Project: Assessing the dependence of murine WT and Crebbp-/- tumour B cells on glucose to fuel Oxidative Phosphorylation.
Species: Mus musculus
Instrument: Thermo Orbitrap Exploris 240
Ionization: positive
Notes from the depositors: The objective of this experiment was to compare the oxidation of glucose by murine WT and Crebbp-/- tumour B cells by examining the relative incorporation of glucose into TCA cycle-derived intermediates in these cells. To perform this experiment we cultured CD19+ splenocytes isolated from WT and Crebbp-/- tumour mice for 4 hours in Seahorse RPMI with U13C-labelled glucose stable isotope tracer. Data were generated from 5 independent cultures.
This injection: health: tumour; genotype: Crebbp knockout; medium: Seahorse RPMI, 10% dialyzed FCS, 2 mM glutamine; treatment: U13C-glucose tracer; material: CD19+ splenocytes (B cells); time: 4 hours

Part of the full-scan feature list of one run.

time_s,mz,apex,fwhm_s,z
894,398.873,9.1e4,10,-
894,530.816,8.8e4,7,-
894,444.851,8.0e4,5,-
894,286.928,6.7e4,9,-
894,332.869,5.9e4,9,-
894,460.841,5.2e4,9,-
894,570.809,5.2e4,8,-
895,168.946,1.2e6,7,-
895,546.793,8.2e4,7,-
895,440.830,6.2e4,9,-
899,582.273,1.8e5,40,-
903,316.188,7.0e4,13,-
904,180.964,1.3e5,19,-
904,192.159,8.1e4,150,-
904,79.648,7.1e4,4,-
904,88.979,6.4e4,4,-
905,128.950,4.1e5,6,-
905,128.949,2.4e5,4,-
906,85.220,7.5e4,11,-
906,824.768,6.7e4,6,-
907,212.033,8.1e5,14,-
907,748.332,1.4e5,9,-
907,561.829,1.2e5,10,-
907,77.205,1.2e5,5,-
907,234.967,9.9e4,13,-
907,784.736,9.1e4,5,-
907,783.780,8.1e4,12,-
907,358.900,7.9e4,8,-
907,79.725,6.8e4,12,-
907,530.843,5.7e4,6,-
907,696.821,5.7e5,12,1
907,601.848,5.0e5,10,-
907,707.812,4.1e5,11,-
907,593.833,2.7e5,9,-
907,875.776,2.4e5,10,-
907,823.296,1.7e5,9,2
907,252.025,1.6e5,12,-
907,234.930,1.4e5,8,-
907,226.995,1.2e5,16,-
907,896.287,1.1e5,12,2
